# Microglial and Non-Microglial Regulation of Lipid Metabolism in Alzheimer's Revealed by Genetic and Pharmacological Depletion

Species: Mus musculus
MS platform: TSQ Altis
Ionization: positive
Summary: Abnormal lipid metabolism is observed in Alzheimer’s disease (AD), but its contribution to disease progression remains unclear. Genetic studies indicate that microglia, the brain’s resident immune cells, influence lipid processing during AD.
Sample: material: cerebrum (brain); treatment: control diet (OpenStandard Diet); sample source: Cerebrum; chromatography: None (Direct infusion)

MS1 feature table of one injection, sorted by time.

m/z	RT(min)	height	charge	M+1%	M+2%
855.2	0.27	3.1e5	-	-	-
859.6	0.27	3.1e5	-	-	-
915.8	0.27	3.0e5	-	-	-
877.2	0.27	2.7e5	-	-	-
885.2	0.27	2.7e5	-	-	-
971.9	0.27	2.6e5	1	95	-
967.8	0.27	2.6e5	-	-	-
573.2	0.27	2.4e5	-	-	-
591.9	0.27	2.3e5	-	-	-
635.0	0.27	2.2e5	-	-	-
710.2	0.28	4.4e5	-	-	-
615.5	0.28	2.8e5	-	-	-
875.2	0.28	2.7e5	-	-	-
905.5	0.28	2.6e5	-	-	-
923.6	0.28	2.6e5	-	-	-
698.2	0.28	2.6e5	-	-	-
983.0	0.28	2.6e5	-	-	-
966.9	0.28	2.6e5	-	-	-
537.2	0.28	2.6e5	-	-	-
657.2	0.28	2.4e5	-	-	-
861.8	0.28	2.4e5	-	-	-
617.0	0.28	2.4e5	-	-	-
958.3	0.28	2.4e5	-	-	-
659.6	0.28	2.3e5	-	-	-
619.3	0.30	4.0e5	-	-	-
827.6	0.30	3.3e5	-	-	-
886.2	0.30	2.8e5	-	-	-
990.8	0.30	2.7e5	-	-	-
944.9	0.30	2.6e5	-	-	-
952.9	0.30	2.6e5	-	-	-
941.3	0.30	2.6e5	-	-	-
548.0	0.30	2.5e5	-	-	-
949.6	0.30	2.5e5	-	-	-
533.0	0.30	2.4e5	-	-	-
975.5	0.30	2.4e5	-	-	-
869.1	0.30	2.3e5	-	-	-
689.8	0.30	2.3e5	-	-	-
929.7	0.32	3.3e5	-	-	-
846.5	0.32	3.3e5	-	-	-
579.2	0.32	3.2e5	-	-	-
869.4	0.32	3.0e5	-	-	-
631.3	0.32	3.0e5	-	-	-
745.8	0.32	2.9e5	-	-	-
890.5	0.32	2.9e5	1	84	-
974.0	0.32	2.8e5	-	-	-
918.4	0.32	2.6e5	-	-	-
950.5	0.32	2.5e5	-	-	-
987.9	0.32	2.5e5	-	-	-
908.4	0.32	2.5e5	-	-	-
882.3	0.32	2.5e5	-	-	-
924.2	0.32	2.4e5	-	-	-
915.1	0.33	3.9e5	-	-	-
645.8	0.33	3.8e5	-	-	-
996.9	0.33	3.5e5	-	-	-
887.7	0.33	3.0e5	-	-	-
653.0	0.33	2.9e5	-	-	-
998.8	0.33	2.7e5	-	-	-
981.9	0.33	2.5e5	-	-	-
896.0	0.33	2.5e5	-	-	-
649.0	0.33	2.4e5	-	-	-
658.0	0.33	2.4e5	-	-	-
633.0	0.33	2.4e5	-	-	-
687.1	0.33	2.3e5	-	-	-
979.4	0.35	3.0e5	-	-	-
707.7	0.35	3.0e5	-	-	-
733.0	0.35	2.8e5	-	-	-
993.1	0.35	2.8e5	-	-	-
877.9	0.35	2.7e5	-	-	-
705.3	0.35	2.6e5	-	-	-
931.3	0.35	2.5e5	-	-	-
998.3	0.35	2.5e5	-	-	-
973.0	0.35	2.4e5	-	-	-
991.9	0.35	2.4e5	-	-	-
926.0	0.35	2.4e5	1	68	-
889.4	0.35	2.4e5	-	-	-
965.2	0.35	2.4e5	-	-	-
712.9	0.35	2.3e5	-	-	-
829.6	0.37	3.4e5	-	-	-
905.0	0.37	2.6e5	-	-	-
958.8	0.37	2.4e5	-	-	-
717.4	0.37	2.4e5	-	-	-
509.2	0.38	3.9e5	-	-	-
750.8	0.38	3.1e5	-	-	-
828.3	0.38	2.9e5	-	-	-
970.2	0.38	2.8e5	-	-	-
852.0	0.38	2.7e5	-	-	-
607.1	0.38	2.7e5	-	-	-
510.2	0.38	2.7e5	-	-	-
858.1	0.38	2.6e5	-	-	-
720.9	0.38	2.6e5	-	-	-
889.8	0.38	2.5e5	-	-	-
659.2	0.38	2.4e5	-	-	-
917.9	0.38	2.4e5	-	-	-
637.1	0.38	2.4e5	-	-	-
911.9	0.38	2.3e5	-	-	-
908.1	0.38	2.3e5	-	-	-
860.1	0.40	3.5e5	-	-	-
675.7	0.40	2.9e5	-	-	-
576.2	0.40	2.5e5	-	-	-
711.9	0.40	2.4e5	-	-	-
575.1	0.40	2.4e5	-	-	-
674.9	0.42	3.5e5	-	-	-
928.0	0.42	2.6e5	1	88	-
898.3	0.42	2.5e5	-	-	-
921.8	0.42	2.4e5	-	-	-
709.5	0.43	7.1e5	-	-	-
710.6	0.43	6.8e5	-	-	-
965.7	0.43	2.8e5	-	-	-
749.8	0.43	2.6e5	-	-	-
916.4	0.43	2.6e5	-	-	-
920.0	0.43	2.6e5	-	-	-
715.6	0.43	2.5e5	-	-	-
858.9	0.43	2.2e5	-	-	-
854.4	0.45	3.6e5	-	-	-
944.5	0.45	2.7e5	-	-	-
952.5	0.45	2.5e5	-	-	-
992.7	0.45	2.5e5	-	-	-
946.8	0.45	2.3e5	-	-	-
899.1	0.45	2.3e5	-	-	-
729.2	0.45	2.2e5	-	-	-
830.1	0.47	3.6e5	-	-	-
836.4	0.47	3.2e5	-	-	-
932.7	0.47	2.8e5	-	-	-
976.8	0.47	2.6e5	-	-	-
867.4	0.47	2.4e5	-	-	-
947.7	0.47	2.3e5	-	-	-
935.4	0.47	2.3e5	1	85	-
685.5	0.48	2.8e5	-	-	-
986.2	0.48	2.5e5	-	-	-
535.1	0.48	2.4e5	-	-	-
865.5	0.50	3.6e5	-	-	-
844.3	0.50	3.3e5	-	-	-
717.8	0.50	2.5e5	-	-	-
895.8	0.50	2.3e5	-	-	-
866.5	0.52	3.7e5	-	-	-
956.0	0.52	2.8e5	-	-	-
751.3	0.52	2.7e5	-	-	-
926.2	0.52	2.5e5	-	-	-
727.5	0.53	6.3e5	1	69	-
843.2	0.53	2.8e5	-	-	-
928.6	0.53	2.8e5	-	-	-
825.2	0.53	2.6e5	-	-	-
642.3	0.53	2.4e5	-	-	-
936.0	0.53	2.3e5	-	-	-
705.9	0.53	2.2e5	-	-	-
826.5	0.55	3.6e5	-	-	-
731.2	0.55	3.1e5	-	-	-
600.3	0.55	2.7e5	-	-	-
953.8	0.55	2.6e5	1	92	-
531.5	0.55	2.6e5	-	-	-
939.3	0.55	2.6e5	-	-	-
826.0	0.57	3.1e5	-	-	-
955.7	0.57	2.6e5	-	-	-
845.2	0.57	2.5e5	-	-	-
926.7	0.57	2.3e5	-	-	-
545.1	0.58	3.3e5	-	-	-
921.4	0.58	2.8e5	-	-	-
959.6	0.58	2.6e5	-	-	-
969.6	0.58	2.6e5	-	-	-
873.7	0.58	2.4e5	-	-	-
709.9	0.60	3.4e5	-	-	-
690.4	0.60	2.9e5	-	-	-
853.6	0.60	2.8e5	-	-	-
914.2	0.60	2.6e5	-	-	-
975.8	0.60	2.6e5	1	90	-
698.0	0.60	2.4e5	-	-	-
846.7	0.62	5.6e5	-	-	-
711.6	0.62	4.2e5	1	46	-
913.5	0.62	4.0e5	-	-	-
829.0	0.62	3.0e5	-	-	-
851.9	0.62	2.9e5	-	-	-
875.0	0.62	2.6e5	-	-	-
530.1	0.62	2.3e5	-	-	-
737.8	0.63	4.4e5	-	-	-
828.3	0.63	3.5e5	-	-	-
995.3	0.63	2.9e5	-	-	-
911.0	0.63	2.6e5	1	89	-
993.9	0.63	2.6e5	-	-	-
962.2	0.63	2.4e5	-	-	-
940.6	0.63	2.4e5	-	-	-
660.7	0.63	2.3e5	-	-	-
902.5	0.63	2.3e5	-	-	-
750.0	0.65	3.4e5	-	-	-
909.3	0.65	3.1e5	-	-	-
716.8	0.65	2.6e5	-	-	-
930.2	0.65	2.5e5	-	-	-
933.9	0.65	2.4e5	-	-	-
870.3	0.65	2.3e5	-	-	-
980.2	0.65	2.3e5	-	-	-
856.9	0.67	2.8e5	-	-	-
918.0	0.67	2.5e5	-	-	-
963.6	0.67	2.3e5	-	-	-
896.5	0.68	3.3e5	-	-	-
919.7	0.68	2.7e5	-	-	-
726.1	0.68	2.7e5	-	-	-
906.3	0.68	2.4e5	-	-	-
921.0	0.70	4.6e5	-	-	-
748.9	0.70	4.0e5	-	-	-
922.4	0.70	2.5e5	-	-	-
898.2	0.70	2.5e5	-	-	-
